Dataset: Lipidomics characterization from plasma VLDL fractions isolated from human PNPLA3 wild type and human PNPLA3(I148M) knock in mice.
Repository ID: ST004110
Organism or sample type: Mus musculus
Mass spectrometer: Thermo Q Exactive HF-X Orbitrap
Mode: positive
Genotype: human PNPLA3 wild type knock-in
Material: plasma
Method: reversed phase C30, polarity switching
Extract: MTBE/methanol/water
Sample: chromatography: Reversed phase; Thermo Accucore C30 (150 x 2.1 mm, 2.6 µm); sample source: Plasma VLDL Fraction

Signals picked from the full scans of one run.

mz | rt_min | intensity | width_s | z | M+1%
391.2840 | 22.37 | 2.0e6 | 9 | 1 | 25
692.6344 | 22.38 | 8.0e6 | 5 | 1 | 55
305.2685 | 22.38 | 2.8e6 | 25 | 1 | 21
322.2951 | 22.40 | 3.7e6 | 68 | - | -
888.8385 | 22.40 | 1.9e6 | 8 | 1 | 71
303.1801 | 22.40 | 8.6e5 | 12 | - | -
862.8232 | 22.44 | 3.1e6 | 6 | 1 | 66
932.8651 | 22.46 | 2.5e6 | 7 | 1 | 78
383.3672 | 22.49 | 4.3e6 | 6 | 1 | 29
680.6349 | 22.49 | 2.3e6 | 6 | - | -
267.1063 | 22.53 | 5.4e6 | 393 | - | -
906.8494 | 22.53 | 3.6e6 | 6 | 1 | 66
964.8683 | 22.53 | 8.9e5 | 8 | 1 | 67
958.8804 | 22.53 | 8.4e5 | 15 | - | -
255.1062 | 22.55 | 1.0e6 | 19 | - | -
397.3829 | 22.59 | 1.5e6 | 5 | 1 | 30
694.6506 | 22.59 | 8.7e5 | 5 | 1 | 51
938.8552 | 22.61 | 1.5e6 | 5 | 1 | 69
880.8336 | 22.62 | 2.4e6 | 6 | 1 | 63
408.3086 | 22.62 | 1.3e6 | 19 | - | -
250.1777 | 22.64 | 8.9e5 | 19 | - | -
1005.8578 | 22.67 | 1.0e6 | 20 | 1 | 70
723.6017 | 22.68 | 9.1e6 | 19 | 1 | 50
707.6067 | 22.68 | 2.8e6 | 18 | 1 | 53
704.6353 | 22.68 | 2.2e6 | 19 | 1 | 24
271.1515 | 22.68 | 2.1e6 | 21 | - | -
721.5860 | 22.68 | 8.5e5 | 20 | - | -
327.2504 | 22.70 | 2.3e6 | 19 | 1 | 19
343.1727 | 22.70 | 1.7e6 | 20 | 1 | 17
366.3214 | 22.75 | 3.0e6 | 472 | - | -
349.2947 | 22.75 | 1.9e6 | 379 | - | -
380.3371 | 22.75 | 8.5e5 | 339 | - | -
864.8387 | 22.77 | 2.7e6 | 7 | 1 | 70
410.3477 | 22.77 | 2.1e6 | 470 | - | -
391.2840 | 22.77 | 2.0e6 | 10 | 1 | 23
663.4541 | 22.77 | 1.8e6 | 10 | - | -
339.3452 | 22.77 | 9.4e5 | 28 | - | -
680.6341 | 22.77 | 8.5e5 | 8 | - | -
675.6783 | 22.79 | 3.2e7 | 6 | 1 | 52
1026.9963 | 22.79 | 3.1e6 | 6 | 1 | 74
746.7151 | 22.79 | 8.6e5 | 7 | 1 | 37
369.3516 | 22.80 | 2.3e8 | 6 | 1 | 30
243.2108 | 22.80 | 2.3e6 | 7 | 1 | 18
674.6721 | 22.80 | 2.1e6 | 6 | - | -
257.2263 | 22.80 | 1.8e6 | 6 | 1 | 29
259.2420 | 22.80 | 1.6e6 | 5 | 1 | 15
287.2732 | 22.80 | 1.4e6 | 6 | 1 | 29
215.1797 | 22.80 | 1.2e6 | 6 | 1 | 18
233.2263 | 22.80 | 1.1e6 | 5 | - | -
203.1795 | 22.80 | 1.1e6 | 7 | - | -
386.3776 | 22.80 | 1.1e6 | 7 | 1 | 33
273.2574 | 22.80 | 9.9e5 | 5 | 1 | 22
219.2107 | 22.80 | 9.4e5 | 6 | - | -
247.2418 | 22.80 | 9.2e5 | 7 | - | -
229.1946 | 22.80 | 8.4e5 | 5 | - | -
668.6346 | 22.81 | 1.8e7 | 6 | 1 | 49
422.3416 | 22.81 | 4.5e6 | 10 | 1 | 32
338.3415 | 22.81 | 3.9e6 | 29 | - | -
1019.9532 | 22.81 | 1.7e6 | 6 | 1 | 85
916.8693 | 22.81 | 1.6e6 | 10 | 1 | 78
680.4808 | 22.81 | 1.4e6 | 10 | 1 | 53
664.4574 | 22.81 | 9.3e5 | 9 | 1 | 29
838.8228 | 22.87 | 1.6e6 | 6 | 1 | 58
890.8544 | 22.89 | 2.6e6 | 6 | 1 | 63
383.3672 | 22.98 | 1.5e6 | 7 | 1 | 29
369.3516 | 23.04 | 3.0e7 | 6 | 1 | 28
642.6192 | 23.04 | 1.7e6 | 5 | 1 | 46
918.8860 | 23.13 | 1.3e6 | 11 | 1 | 70
250.1777 | 23.14 | 9.6e5 | 146 | - | -
255.1062 | 23.16 | 1.1e6 | 147 | - | -
892.8701 | 23.26 | 2.7e6 | 8 | 1 | 56
866.8546 | 23.38 | 1.4e6 | 7 | 1 | 56
271.1515 | 23.69 | 2.4e6 | 151 | - | -
369.3516 | 23.70 | 1.3e6 | 7 | 1 | 28
920.9011 | 23.76 | 8.4e5 | 12 | 1 | 66
408.3085 | 23.88 | 1.4e6 | 145 | - | -
721.5859 | 23.88 | 1.0e6 | 136 | - | -
205.1295 | 23.98 | 1.4e6 | 154 | - | -
285.1307 | 24.48 | 9.6e5 | 153 | - | -
253.0907 | 24.57 | 5.5e6 | 393 | - | -
1006.8611 | 24.74 | 1.0e6 | 134 | - | -
369.3512 | 24.95 | 1.5e6 | 4 | - | -
723.6017 | 24.96 | 1.1e7 | 135 | 1 | 50
687.6351 | 24.96 | 1.5e6 | 145 | - | -
703.6314 | 24.97 | 6.0e6 | 135 | 1 | 44
707.6066 | 24.97 | 4.1e6 | 134 | 1 | 51
1005.8577 | 24.99 | 1.5e6 | 134 | - | -
725.6084 | 25.21 | 1.5e6 | 134 | - | -
343.1726 | 25.22 | 2.0e6 | 146 | - | -
327.2504 | 25.28 | 3.3e6 | 139 | 1 | 21
303.1175 | 25.28 | 1.5e6 | 177 | 1 | 13
355.2817 | 25.28 | 1.1e6 | 138 | - | -
217.1047 | 25.30 | 1.8e6 | 144 | - | -
225.0958 | 25.31 | 5.6e6 | 150 | 1 | 8
209.1016 | 25.31 | 5.0e6 | 8 | 1 | 8
208.1194 | 25.31 | 1.4e6 | 14 | - | -
202.1299 | 25.31 | 1.3e6 | 395 | - | -
206.1037 | 25.31 | 1.2e6 | 12 | - | -
253.1272 | 25.31 | 8.7e5 | 151 | - | -
239.1114 | 25.32 | 1.9e7 | 7 | 1 | 8
